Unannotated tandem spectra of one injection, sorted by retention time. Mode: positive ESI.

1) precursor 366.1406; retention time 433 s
105.034 36
106.037 4
163.075 15
164.080 2
201.008 2
219.017 3
243.101 14
244.104 3
253.014 2
366.140 100

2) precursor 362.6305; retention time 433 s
105.034 100
106.037 7
160.992 7
163.076 57
164.079 7
179.002 17
197.012 26
198.013 2
215.024 28
216.030 3
237.043 2
243.098 4

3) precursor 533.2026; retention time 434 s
105.034 82
106.038 10
149.060 10
160.990 5
163.076 100
164.081 9
165.085 2
179.004 5
197.011 15
209.063 2
215.024 19
216.029 3
240.092 6
249.097 5
255.054 3
277.078 3
281.096 2
295.087 5
301.110 32
302.112 2
313.097 5
319.050 5
359.081 3
362.128 56
363.132 10
381.100 21
382.104 4
399.112 64
400.116 15
439.141 3
503.140 88
504.142 29
505.138 5
521.152 25
522.152 7
531.358 2

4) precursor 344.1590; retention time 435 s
105.034 100
106.038 8
163.076 95
164.079 14

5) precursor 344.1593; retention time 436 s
105.034 100
106.037 8
163.076 87
164.079 12

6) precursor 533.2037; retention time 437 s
105.033 84
106.037 12
163.076 100
164.079 8
179.001 8
195.089 5
197.014 14
215.023 20
240.093 5
261.079 7
270.089 4
295.085 7
301.037 9
301.112 34
310.115 3
319.050 14
362.132 56
363.130 10
365.137 4
381.105 26
382.109 4
399.113 78
400.115 15
503.141 89
504.143 31
505.145 9
521.150 40
522.154 18
523.158 4

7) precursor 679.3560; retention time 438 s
319.195 2
335.169 3
337.103 13
337.207 22
338.112 3
338.214 4
343.225 3
353.179 2
354.186 2
355.218 8
365.137 100
366.141 21
367.144 3
399.111 2
661.344 2
677.382 3
677.443 3
679.351 9

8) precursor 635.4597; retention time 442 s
133.088 3
319.197 24
320.199 5
321.241 4
333.202 5
335.127 5
335.219 4
336.231 4
337.108 23
337.207 100
338.110 6
338.209 23
339.206 5
353.174 5
355.216 33
356.221 6
357.174 3
365.137 7
366.142 3
373.231 12
633.422 6

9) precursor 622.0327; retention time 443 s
289.944 1
290.927 1
291.939 1
321.242 2
329.959 1
331.956 1
351.962 1
353.957 1
393.973 3
395.968 1
413.978 2
415.975 1
455.989 2
457.987 1
475.996 3
477.992 4
540.010 11
541.011 2
558.020 4
559.023 1
622.032 100

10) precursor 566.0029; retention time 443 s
133.088 6
165.089 11
321.240 8
407.209 8
419.180 16
451.235 10
563.356 13
563.997 45
564.329 57
566.001 100

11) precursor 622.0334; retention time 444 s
289.945 1
290.929 1
321.243 5
322.247 1
331.957 1
351.964 1
353.959 1
393.974 3
413.979 2
415.975 2
455.992 2
457.987 1
475.998 3
477.993 5
478.993 1
540.009 12
541.012 1
558.020 4
559.020 1
622.034 100

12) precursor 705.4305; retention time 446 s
89.062 2
121.066 1
124.082 2
133.085 2
135.082 1
155.101 1
165.094 1
177.112 2
247.207 2
261.112 1
365.141 4
423.203 2
451.239 1
605.553 1
691.398 1
702.420 4
702.918 6
703.415 2
705.427 100

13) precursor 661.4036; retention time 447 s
80.057 1
89.060 1
102.069 1
121.067 2
124.080 1
133.086 2
144.079 2
155.100 1
165.094 1
166.091 1
177.113 1
247.209 3
248.214 1
261.113 2
291.237 2
319.232 1
365.138 3
380.242 1
381.140 1
451.237 1
495.265 1
658.391 5
658.893 3
659.399 1
661.401 100

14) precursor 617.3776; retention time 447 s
121.066 3
125.991 2
133.089 2
247.208 3
247.936 2
287.950 2
289.948 3
290.930 2
291.943 2
311.949 1
319.227 3
329.960 2
331.955 8
333.955 2
337.105 1
351.963 4
353.956 2
373.966 2
391.975 2
393.975 10
395.968 2
411.982 1
413.979 6
415.972 6
455.991 9
457.987 3
475.995 9
477.993 17
493.998 2
540.010 44
541.013 2
558.021 17
614.364 6
614.873 4
615.371 3
617.374 100

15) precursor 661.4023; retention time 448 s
89.064 3
121.065 3
133.087 3
188.104 2
313.274 3
319.228 3
365.137 27
366.144 8
647.369 2
658.398 5
658.895 3
659.396 3
661.400 100

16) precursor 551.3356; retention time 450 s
121.062 4
133.086 4
135.087 3
247.206 4
369.180 4
548.325 12
548.831 6
549.348 8
551.336 100

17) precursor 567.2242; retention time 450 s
165.093 2
233.083 3
347.112 20
348.116 4
371.211 2
445.185 15
446.187 4
567.225 100

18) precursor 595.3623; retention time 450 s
279.240 6
297.241 15
298.248 4
319.226 6
592.415 6
592.862 6
593.339 7
595.362 100

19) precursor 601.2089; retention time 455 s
233.080 13
307.219 5
319.225 19
353.208 5
371.221 5
381.101 9
601.211 100

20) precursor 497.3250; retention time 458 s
98.984 5
494.319 8
494.819 8
495.308 8
497.324 100

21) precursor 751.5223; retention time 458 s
319.230 4
453.302 2
455.282 11
456.286 3
749.453 3
749.506 7
751.525 100

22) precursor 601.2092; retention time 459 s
149.059 1
163.074 1
233.080 17
234.082 2
261.111 1
283.267 1
319.227 1
365.141 1
381.098 22
382.101 6
383.109 1
421.132 1
479.173 10
480.172 4
601.208 100

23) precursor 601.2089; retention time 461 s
89.061 1
133.086 1
149.061 1
171.038 1
233.079 17
234.082 2
261.110 1
381.096 18
382.101 5
422.132 1
479.171 21
480.175 6
481.178 1
601.210 100

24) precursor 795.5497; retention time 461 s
602.028 1
606.559 2
607.548 1
729.939 2
793.540 1
795.549 100

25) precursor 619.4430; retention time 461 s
204.976 1
269.939 2
287.953 2
289.944 3
290.928 2
291.941 3
292.924 1
311.948 2
319.226 3
321.244 4
329.960 1
331.955 5
333.953 2
351.964 6
352.952 2
353.962 2
371.970 1
373.969 2
393.973 11
395.967 3
411.982 2
413.980 7
415.975 8
416.963 2
455.990 9
457.987 3
475.996 13
477.993 21
478.997 2
494.006 2
540.011 57
541.014 6
558.021 19
559.022 2
617.426 4
619.444 100

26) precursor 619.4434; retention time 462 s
125.992 2
269.936 1
274.930 1
287.950 2
289.943 2
290.931 1
291.941 2
311.951 1
319.228 1
321.244 4
329.958 2
331.957 5
332.940 1
333.955 1
349.967 1
351.962 3
352.947 2
353.958 2
393.973 8
395.969 2
413.979 6
415.976 6
416.962 1
455.992 9
457.988 3
475.997 9
477.993 18
478.990 1
520.003 1
540.010 45
541.015 3
558.020 15
559.026 1
617.428 2
619.443 100

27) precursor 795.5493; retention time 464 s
605.556 1
606.549 1
607.566 1
729.931 1
793.509 1
795.550 100

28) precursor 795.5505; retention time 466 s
355.290 1
605.548 1
606.565 2
607.562 2
711.925 1
729.940 1
793.437 1
793.535 1
795.550 100

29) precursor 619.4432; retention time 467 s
125.991 1
247.934 1
269.939 1
287.951 1
289.946 2
290.930 1
291.938 1
309.952 1
311.948 1
321.241 1
329.960 1
331.956 2
333.955 1
349.966 1
351.963 2
353.957 1
354.943 1
373.967 1
393.973 6
395.972 1
411.982 1
413.980 3
415.977 3
455.989 5
457.987 2
475.997 5
477.992 10
478.992 1
494.009 1
496.005 1
540.009 22
541.011 2
558.020 9
559.024 1
602.027 1
619.444 100

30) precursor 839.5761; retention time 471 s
501.255 1
839.577 100

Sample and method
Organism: Homo sapiens
Instrument: maXis
Preparation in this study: Standard methanol extraction of feces; C18 reversed-phase UHPLC; Bruker maXis Impact Q-TOF, positive mode LC-MS/MS.
Study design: Untargeted LC-MS/MS metabolomics of human fecal samples extracted with methanol.
Sample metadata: method: C18 RP-UHPLC, positive mode, maXis Impact; extract: methanol; material: feces
Title: DDW fecal samples
Keywords: human, fecal
Accession: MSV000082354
